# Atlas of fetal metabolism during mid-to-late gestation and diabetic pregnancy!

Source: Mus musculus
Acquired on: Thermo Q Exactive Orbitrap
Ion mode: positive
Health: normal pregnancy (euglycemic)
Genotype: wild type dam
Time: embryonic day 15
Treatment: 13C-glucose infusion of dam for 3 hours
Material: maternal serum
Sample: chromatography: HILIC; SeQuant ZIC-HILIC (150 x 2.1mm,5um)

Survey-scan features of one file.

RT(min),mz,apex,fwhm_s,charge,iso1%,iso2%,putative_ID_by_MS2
1.46,540.4241,1.1e6,23,1,36,-,
1.46,764.5194,1.0e6,25,1,55,-,
1.46,483.6448,7.6e5,17,3,71,-,
1.46,801.5489,6.9e5,17,1,52,-,
1.46,327.3357,6.1e5,20,-,-,-,
1.46,405.2717,6.1e5,14,2,69,-,
1.46,350.2053,6.0e5,31,2,57,-,
1.46,832.5812,5.8e5,20,1,68,-,
1.46,568.4547,5.4e5,26,-,-,-,
1.46,336.9008,5.1e5,25,-,-,-,
1.46,267.7838,5.0e5,12,-,-,-,
1.46,427.2633,4.2e5,23,3,61,-,
1.46,407.2628,3.8e5,25,-,-,-,
1.46,491.7945,3.8e5,14,-,-,-,
1.50,806.5662,1.4e7,25,1,53,21,PC 38:6; C46H80NO8P [M+H]+
1.50,758.5665,1.2e7,25,1,44,19,PC 34:2; C42H80NO8P [M+H]+
1.50,768.5659,7.0e6,20,1,58,15,
1.50,384.7706,6.9e6,25,2,51,-,
1.50,300.1975,6.4e6,28,2,29,-,
1.50,834.5975,5.7e6,23,1,50,23,PC 40:6; C48H84NO8P [M+H]+
1.50,782.5664,5.1e6,25,1,63,-,
1.50,786.5978,4.8e6,28,1,44,16,PC 36:2; C44H84NO8P [M+H]+
1.50,918.5736,4.5e6,20,1,53,18,
1.50,441.7862,3.9e6,23,2,57,-,
1.50,810.5982,3.5e6,25,1,49,17,PC 38:4; C46H84NO8P [M+H]+
1.50,766.5515,1.6e6,22,1,56,-,
1.50,916.5575,9.2e5,19,1,55,-,
1.50,89.6178,7.1e5,23,-,-,-,
1.50,756.5511,6.4e5,23,1,65,-,
1.50,780.5502,5.9e5,20,1,47,-,
1.50,84.2845,5.7e5,14,-,-,-,
1.50,419.3141,5.5e5,34,-,-,-,
1.50,299.2570,4.9e5,17,-,-,-,
1.50,667.9483,4.8e5,20,-,-,-,
1.50,430.5265,4.4e5,14,-,-,-,
1.50,85.3956,3.8e5,17,-,-,-,
1.55,466.1737,5.3e6,22,1,22,-,
1.55,282.3264,3.0e6,33,1,24,-,
1.55,282.2227,2.8e6,33,1,27,-,
1.55,293.1897,2.6e6,28,2,31,-,
1.55,310.3091,2.5e6,31,1,20,-,
1.55,282.1487,2.3e6,33,-,-,-,
1.55,591.5798,2.2e6,25,1,45,19,
1.55,599.3882,1.7e6,19,1,30,-,
1.55,280.3124,1.5e6,31,-,-,-,
1.55,362.7575,1.4e6,25,2,44,-,
1.55,563.5026,1.3e6,25,-,-,-,
1.55,280.2077,1.1e6,11,1,24,-,
1.55,451.1628,1.0e6,22,-,-,-,
1.55,280.1348,1.0e6,25,1,23,-,
1.55,247.2411,8.0e5,33,-,-,-,
1.55,347.2890,7.8e5,33,-,-,-,
1.55,282.3033,6.5e5,11,-,-,-,
1.55,322.1924,6.4e5,25,-,-,-,
1.55,611.5336,6.1e5,22,-,-,-,
1.55,383.7628,5.9e5,34,2,45,-,
1.55,432.2365,5.6e5,31,-,-,-,
1.55,589.5644,5.6e5,22,-,-,-,
1.55,91.2860,5.1e5,25,-,-,-,
1.55,343.1976,4.3e5,28,-,-,-,
1.55,474.2315,4.2e5,19,-,-,-,
1.55,282.2391,4.0e5,14,-,-,-,
1.55,280.2965,3.8e5,11,-,-,-,
1.60,282.2779,5.2e8,33,1,20,2,C18H36NO+
1.60,563.5488,2.4e8,25,1,40,7,
1.60,561.5334,8.0e7,25,1,40,-,
1.60,299.3045,2.8e7,31,1,19,2,C18H39N2O+
1.60,559.5179,8.0e6,25,1,40,-,
1.60,284.2935,7.2e6,33,1,18,-,
1.60,263.2360,6.6e6,28,1,21,-,C18H31O+
1.60,566.5673,3.6e6,25,1,21,-,
1.60,265.2516,3.0e6,28,1,17,-,
1.60,468.1898,1.8e6,22,1,18,-,
1.60,280.3858,1.6e6,14,1,21,-,
1.60,170.1170,1.3e6,31,-,-,-,
1.60,198.1847,8.9e5,31,-,-,-,
1.60,416.2264,8.8e5,22,-,-,-,
1.60,280.2155,8.6e5,33,-,-,-,
1.60,563.1850,8.3e5,25,1,42,-,
1.60,280.1434,8.1e5,20,-,-,-,
1.60,730.4181,6.1e5,19,-,-,-,
1.60,279.1583,5.9e5,33,-,-,-,
1.60,404.4199,5.7e5,20,-,-,-,
1.60,196.1690,5.1e5,17,-,-,-,
1.60,184.1690,5.0e5,28,-,-,-,
1.60,70.0650,4.9e5,33,-,-,-,
1.60,140.8854,4.6e5,22,-,-,-,
1.60,325.3200,4.3e5,45,-,-,-,
1.60,271.2257,4.0e5,20,-,-,-,
1.64,280.2626,2.2e8,28,1,19,1,
1.64,404.2054,8.4e7,25,1,26,4,C22H30NO6+
1.64,537.5335,3.4e7,28,1,35,6,C34H69N2O2+
1.64,297.2889,2.6e7,28,1,20,-,
1.64,387.1788,2.3e7,25,1,25,4,
1.64,243.1821,1.3e7,28,2,29,-,
1.64,298.2729,1.0e7,25,1,19,-,
1.64,278.2470,9.0e6,28,1,19,14,
1.64,535.5180,6.0e6,28,1,37,-,
1.64,282.2277,4.0e6,28,1,10,-,
1.64,282.2942,3.1e6,31,1,20,-,
1.64,387.1914,3.1e6,28,1,21,28,
1.64,282.3344,1.8e6,14,-,-,-,
1.64,245.2255,1.6e6,25,1,19,13,
1.64,282.2987,1.3e6,28,-,-,-,
1.64,563.4009,1.2e6,28,2,109,-,
1.64,282.3085,1.0e6,25,-,-,-,
1.64,270.2417,9.6e5,22,-,-,-,
1.64,668.4493,9.2e5,25,1,35,-,
1.64,70.5688,9.1e5,33,-,-,-,
1.64,282.2524,8.5e5,31,-,-,-,
1.64,282.2106,8.4e5,25,-,-,-,
1.64,526.2910,7.1e5,22,-,-,-,
1.64,295.2732,6.8e5,22,-,-,-,
1.64,105.0699,6.3e5,22,-,-,-,
1.64,430.2016,6.2e5,25,-,-,-,
1.64,585.3726,6.0e5,28,-,-,-,
1.64,336.5667,5.4e5,34,-,-,-,
1.64,507.4870,5.1e5,22,-,-,-,
1.64,561.3855,4.8e5,17,2,88,-,
1.64,83.0849,4.7e5,28,-,-,-,
1.69,256.2625,3.0e7,31,1,18,1,
1.69,296.2572,8.1e6,25,1,20,-,
1.69,420.2001,5.4e6,25,1,27,-,
1.69,283.1165,4.8e6,22,1,20,-,
1.69,403.1738,3.5e6,22,1,35,-,
1.69,228.2314,3.4e6,28,1,16,-,
1.69,509.5022,2.8e6,25,1,35,-,
1.69,568.3375,2.5e6,25,1,33,-,
1.69,316.2106,1.9e6,20,-,-,-,
1.69,485.3567,1.9e6,22,1,34,-,
1.69,312.2520,1.9e6,25,1,18,-,
1.69,282.2910,1.8e6,33,1,25,-,
1.69,200.2002,1.6e6,25,-,-,-,
1.69,272.1848,1.5e6,17,-,-,-,
1.69,511.5184,1.5e6,28,1,33,-,
1.69,292.2258,1.4e6,25,-,-,-,
1.69,267.1217,1.4e6,28,-,-,-,
1.69,242.1742,1.3e6,31,3,26,-,
1.69,280.2755,8.8e5,28,-,-,-,
1.69,482.3224,8.2e5,25,-,-,-,
1.69,418.1845,8.0e5,25,-,-,-,
1.69,280.3187,7.8e5,17,-,-,-,
1.69,404.1150,5.7e5,25,-,-,-,
1.69,278.1849,5.4e5,31,-,-,-,
1.69,71.0851,4.5e5,22,-,-,-,
1.69,320.2057,4.2e5,22,-,-,-,
1.73,524.3693,1.4e7,25,1,30,5,LPC 18:0; C26H54NO7P [M+H]+
1.73,419.1684,9.0e6,22,1,22,4,C22H27O8+
1.73,436.1950,6.0e6,22,1,22,-,C22H30NO8+
1.73,520.3380,5.1e6,25,1,32,-,LPC 18:2; C26H50NO7P [M+H]+
1.73,316.2834,4.6e6,25,1,18,-,
1.73,294.2416,4.0e6,28,1,21,-,
1.73,401.1580,3.0e6,20,1,23,-,
1.73,314.2676,2.7e6,22,1,18,-,
1.73,544.3377,2.2e6,25,1,34,-,
1.73,522.3548,1.6e6,25,1,32,-,
1.73,310.2364,1.6e6,25,1,20,-,
1.73,481.4711,1.4e6,22,1,35,-,
1.73,280.1391,1.3e6,33,-,-,-,
1.73,454.2911,1.2e6,22,1,25,-,
1.73,328.2468,1.1e6,22,-,-,-,
1.73,276.2314,1.0e6,25,-,-,-,
1.73,282.2153,9.8e5,28,-,-,-,
1.73,255.1582,7.6e5,19,-,-,-,
1.73,153.0904,5.5e5,33,-,-,-,
1.73,283.1535,5.5e5,39,-,-,-,
1.73,517.3293,5.2e5,17,-,-,-,
1.73,404.2938,5.2e5,22,-,-,-,
1.73,171.1010,5.1e5,39,-,-,-,
1.73,326.2312,4.7e5,25,-,-,-,
1.73,271.1770,4.6e5,28,-,-,-,
1.73,273.2891,4.5e5,36,-,-,-,
1.73,290.2103,4.4e5,19,-,-,-,
1.73,510.3539,4.1e5,20,-,-,-,
1.73,403.9858,4.0e5,22,-,-,-,
1.73,105.0687,3.9e5,28,-,-,-,
1.78,496.3379,2.6e7,25,1,26,6,LPC 16:0; C24H50NO7P [M+H]+
1.78,163.1323,7.5e6,19,1,8,-,
1.78,258.2782,5.5e6,22,1,20,-,
1.78,180.1588,2.3e6,19,-,-,-,
1.78,360.2000,1.5e6,17,-,-,-,
1.78,282.4073,1.3e6,17,1,23,-,
1.78,330.2624,8.6e5,22,-,-,-,
1.78,308.2207,7.4e5,20,-,-,-,
1.78,400.3408,6.0e5,25,-,-,-,
1.78,121.0638,5.9e5,25,-,-,-,
1.78,115.0752,5.6e5,20,-,-,-,
1.78,280.3905,5.3e5,17,-,-,-,
1.78,251.1796,4.9e5,14,-,-,-,
1.78,262.1640,4.8e5,22,-,-,-,
1.78,563.9142,4.5e5,20,-,-,-,
1.78,141.0905,4.0e5,28,-,-,-,
1.78,169.0853,3.9e5,25,-,-,-,
1.78,494.3226,3.8e5,17,-,-,-,
1.78,246.1691,3.8e5,25,-,-,-,
1.83,230.2471,1.2e7,20,1,14,-,
1.83,171.1486,2.1e6,20,-,-,-,
1.83,531.3078,1.5e6,17,1,35,-,
1.83,186.1483,1.5e6,17,-,-,-,
1.83,212.1639,1.3e6,22,-,-,-,
1.83,155.1061,7.4e5,25,-,-,-,
1.83,324.2002,4.9e5,17,-,-,-,
1.83,123.0802,4.6e5,22,-,-,-,
1.83,182.1535,4.5e5,31,-,-,-,
1.83,200.1639,4.1e5,25,-,-,-,
1.88,172.1327,8.0e6,22,1,11,-,C9H18NO2+
1.88,241.1902,7.2e6,14,1,14,-,
1.88,363.2151,1.6e6,17,-,-,-,
1.88,109.1012,7.0e5,36,-,-,-,
1.88,344.2264,6.6e5,17,-,-,-,
1.88,450.1742,5.4e5,14,-,-,-,
1.88,278.1588,4.6e5,20,-,-,-,
1.88,224.1638,4.2e5,20,-,-,-,
1.88,221.1641,4.0e5,11,-,-,-,
1.88,309.2255,4.0e5,17,-,-,-,
1.92,533.3237,7.4e6,14,1,27,-,
1.92,135.1012,7.1e6,11,1,8,-,
1.92,221.1691,3.4e6,28,2,20,-,
1.92,229.1903,2.8e6,14,1,12,-,
1.92,190.1433,2.4e6,11,-,-,-,
1.92,152.1277,1.7e6,14,-,-,-,
1.92,453.3418,1.5e6,14,-,-,-,
1.92,434.1793,1.3e6,14,1,36,-,
1.92,170.1534,9.1e5,25,-,-,-,
1.92,516.2974,8.5e5,14,-,-,-,
1.92,274.1638,6.9e5,17,-,-,-,
1.92,158.1171,6.6e5,31,-,-,-,
1.92,188.1641,5.0e5,11,-,-,-,
1.92,470.3681,4.5e5,16,-,-,-,
1.92,210.1482,4.1e5,28,-,-,-,
1.92,417.1528,3.8e5,28,-,-,-,
1.97,192.1589,3.9e8,11,1,10,-,Triisopropanolamine; C9H21NO3 [M+H]+
1.97,426.3197,1.9e7,8,1,29,-,cholic acid; C24H40O5 [M+NH4]+
1.97,302.1950,1.8e7,11,1,16,-,
1.97,424.3042,7.0e6,11,1,28,-,
1.97,174.1484,4.8e6,14,1,9,-,
1.97,256.1744,2.9e6,8,-,-,-,
1.97,239.1480,1.8e6,8,-,-,-,
1.97,156.1379,1.5e6,14,-,-,-,
1.97,88.0753,1.3e6,17,-,-,-,
1.97,193.1562,1.0e6,11,-,-,-,
1.97,215.1747,9.7e5,11,-,-,-,
1.97,449.1428,8.9e5,11,-,-,-,
1.97,349.2359,6.5e5,17,-,-,-,
1.97,218.1552,6.4e5,8,-,-,-,
1.97,407.2777,5.2e5,8,-,-,-,
1.97,250.1641,5.1e5,14,-,-,-,
1.97,228.1587,4.8e5,14,-,-,-,
1.97,347.2199,4.3e5,37,-,-,-,
2.01,201.1591,6.5e7,11,1,10,-,
2.01,256.1299,5.1e6,11,-,-,-,
2.01,184.1327,4.3e6,11,-,-,-,
2.01,195.1221,3.8e6,14,-,-,-,
2.01,412.3042,2.4e6,11,1,24,-,
2.01,192.1895,1.6e6,14,-,-,-,
2.01,160.1327,1.6e6,17,-,-,-,C8H18NO2+
2.01,301.1270,1.5e6,20,-,-,-,
2.01,174.1120,1.5e6,50,-,-,-,
2.01,212.1486,1.4e6,11,-,-,-,
2.01,247.1656,1.2e6,11,-,-,-,
2.01,185.1279,1.1e6,11,-,-,-,
2.01,402.2107,1.1e6,8,-,-,-,
2.01,310.2211,7.6e5,14,-,-,-,
2.01,208.0962,6.5e5,29,-,-,-,
2.01,218.1380,6.0e5,47,-,-,-,
2.01,192.2274,5.9e5,29,-,-,-,
2.01,223.1410,5.4e5,14,-,-,-,
2.01,142.1222,5.2e5,56,-,-,-,
2.01,302.1589,4.4e5,20,-,-,-,
2.01,138.1273,3.9e5,8,-,-,-,
2.01,192.1776,3.8e5,17,-,-,-,
2.06,200.1447,3.4e6,26,1,19,22,
2.06,187.1436,3.0e6,26,-,-,-,
2.06,114.0913,2.5e6,26,-,-,-,
2.06,227.1746,2.1e6,26,-,-,-,
2.06,206.1381,7.5e5,26,-,-,-,
2.06,395.3618,5.5e5,14,-,-,-,
2.11,304.2597,6.5e5,23,1,15,-,
2.11,282.3404,4.5e5,17,-,-,-,
2.16,151.0961,1.9e6,26,-,-,-,
2.16,462.2962,7.3e5,15,1,26,-,
2.21,198.0520,8.7e6,26,1,6,-,C5H13NO5P+
2.21,181.0255,5.6e6,26,1,6,-,C5H10O5P+
2.21,168.1225,1.2e6,30,-,-,-,
2.25,188.1276,1.4e6,58,1,10,-,
2.25,222.0519,4.4e5,33,-,-,-,
2.25,100.0759,4.0e5,30,-,-,-,
2.30,208.1537,2.3e6,39,1,9,-,C9H22NO4+
2.35,251.1017,9.1e5,48,1,16,-,
2.40,118.0862,1.2e6,74,-,-,-,C5H12NO2+
2.40,247.1068,7.8e5,46,-,-,-,
2.40,190.0493,4.3e5,46,-,-,-,
2.40,218.1744,4.3e5,36,-,-,-,
2.45,192.0684,8.1e5,51,-,-,-,
2.50,202.1795,7.4e6,36,1,12,1,
2.50,150.0579,3.8e5,31,-,-,-,
2.55,123.0551,1.4e7,28,1,6,-,C6H6N2O [M+H]+
2.60,148.0422,1.0e6,43,1,6,5,C5H10NO2S+
2.65,153.0654,8.1e6,34,1,7,1,C7H8N2O2 [M+H]+
2.71,180.0650,4.1e5,55,-,-,-,
2.76,146.0266,1.6e6,44,1,6,4,C5H8NO2S+
2.76,233.0913,5.3e5,44,-,-,-,
2.76,190.1068,4.1e5,142,1,10,-,
2.86,104.0707,1.0e6,141,-,-,-,
2.91,232.1536,4.9e5,50,1,12,-,
3.07,206.0806,2.6e6,38,1,12,-,Indolelactic acid; C11H11NO3 [M+H]+
3.07,224.0909,4.5e5,44,1,13,5,
3.07,223.1069,3.9e5,38,1,13,-,
3.13,160.0964,4.9e5,88,-,-,-,
3.18,234.0762,7.8e5,53,1,8,4,
3.39,220.1172,2.8e6,51,1,9,-,pantothenic acid; C9H17NO5 [M+H]+
3.39,134.0267,1.0e6,31,1,5,-,
3.44,134.0597,2.3e6,22,1,9,-,
3.44,239.1381,4.1e5,130,1,14,-,
3.60,218.1379,7.7e5,50,-,-,-,
3.65,258.1689,6.5e5,22,1,14,-,
3.76,114.0661,2.5e7,34,1,4,-,
3.76,132.0652,1.7e6,44,1,8,6,C5H10NO3+
3.76,227.1242,6.3e5,22,1,9,-,C8H15N6O2+
3.81,158.1171,6.4e6,37,1,9,-,
3.81,166.0725,7.4e5,37,1,8,-,
3.86,141.0654,1.5e6,44,1,7,-,C6H9N2O2+
3.86,181.0522,3.8e5,37,1,7,5,
3.91,166.0856,4.3e7,25,1,10,-,C9H12NO2+
3.91,226.0813,6.9e5,34,1,9,-,
3.91,114.0553,6.8e5,40,1,8,6,
3.91,208.1172,6.5e5,37,1,22,13,C8H18NO5+
3.91,377.1723,4.8e5,25,1,19,5,
3.91,331.1636,3.8e5,18,1,22,-,
3.97,120.0806,5.1e6,28,1,8,-,C8H10N+
3.97,166.1094,3.9e5,25,1,10,-,
4.02,162.0756,4.1e5,40,1,9,6,
4.02,166.1436,3.8e5,22,1,12,-,
4.07,144.1014,3.3e6,9,-,-,-,C7H14NO2+
4.07,88.0759,1.0e6,9,-,-,-,
4.12,137.0804,3.0e6,24,1,5,-,
4.12,154.1068,9.4e5,24,1,6,-,
4.17,302.1234,1.8e6,22,1,14,-,
4.22,144.1014,1.4e7,12,1,8,-,
4.22,88.0760,4.8e6,18,1,4,-,
4.22,240.1081,3.9e5,40,1,10,-,
4.27,137.0454,1.1e7,22,1,5,-,
4.27,112.0506,1.1e6,28,1,5,-,
4.27,228.0970,1.0e6,28,1,12,-,C9H14N3O4+
4.27,132.0605,3.9e5,12,-,-,-,
4.32,132.1015,5.2e7,47,1,7,-,
4.32,268.1393,3.8e6,31,1,11,1,
4.37,86.0967,1.7e6,40,1,5,-,
4.37,209.0913,9.9e5,25,1,10,-,Kynurenine; C10H12N2O3 [M+H]+
4.37,217.0675,3.8e5,28,1,7,-,
4.43,159.0272,6.9e5,31,1,7,-,
4.43,76.0761,6.5e5,31,-,-,-,
4.43,132.1191,5.3e5,19,1,9,-,
4.48,204.1223,2.8e7,38,1,11,4,C9H18NO4+
4.48,198.0867,2.0e6,35,1,11,8,N-Acetylhistidine; C8H11N3O3 [M+H]+
4.54,121.0718,1.1e7,35,1,17,1,
4.58,118.1197,8.4e5,9,-,-,-,
4.58,132.1177,6.1e5,34,-,-,-,
4.58,132.1413,5.4e5,44,-,-,-,
4.64,118.0994,1.2e6,25,1,5,-,
4.64,118.0708,7.2e5,22,1,11,-,
4.64,202.1180,5.8e5,41,1,8,-,
4.69,118.0825,7.5e5,31,-,-,-,
4.69,132.0845,5.4e5,47,1,8,-,
4.74,118.0861,1.3e8,34,1,0,-,
4.74,119.0894,7.0e6,34,1,2,-,
4.74,248.1482,8.8e5,34,1,14,4,CAR 4:0;O; C11H21NO5 [M+H]+
4.74,320.1802,4.2e5,28,-,-,-,
4.79,118.1207,1.3e6,16,1,6,-,
4.79,189.0863,1.3e6,37,-,-,-,Aceglutamide; C7H12N2O4 [M+H]+
4.79,118.0818,9.6e5,28,-,-,-,
4.79,118.0896,7.9e5,34,1,4,65,
4.79,286.0957,7.7e5,19,1,9,5,
4.79,191.0930,4.4e5,37,-,-,-,
4.84,150.0578,2.6e7,34,1,6,5,Methionine; C5H11NO2S [M+H]+
4.84,133.0314,2.0e6,18,1,6,4,
4.84,211.0682,4.1e5,22,1,25,-,
4.90,133.1049,2.2e6,25,-,-,-,
4.90,118.1197,1.4e6,25,-,-,-,
4.90,118.0514,1.2e6,16,1,5,-,
4.90,86.0967,1.0e6,22,-,-,-,
4.90,341.1342,4.1e5,22,1,20,-,
4.95,118.1009,1.2e6,28,-,-,-,
4.95,227.0782,9.4e5,15,1,11,-,
5.00,205.0965,1.3e7,28,1,12,1,C11H13N2O2+
5.00,188.0700,5.0e6,28,1,12,1,
5.00,409.1853,1.3e6,16,1,21,-,C22H25N4O4+
5.00,416.1833,4.7e5,25,1,20,-,
5.00,146.0596,3.8e5,25,1,10,-,
5.05,118.0523,9.1e5,46,-,-,-,
5.11,134.1171,6.0e6,30,1,6,-,
5.11,138.0545,3.0e6,30,1,7,2,
5.11,147.0759,1.4e6,33,1,7,-,
5.16,405.1404,2.7e6,21,1,17,3,
5.16,139.0497,7.2e5,24,1,7,-,
5.20,332.1454,3.3e6,18,1,11,-,
5.20,350.1017,2.8e6,18,1,12,4,
5.25,201.0515,1.2e7,27,1,5,1,
5.25,423.0773,1.6e6,30,1,11,2,
5.25,401.0955,1.4e6,18,1,12,-,
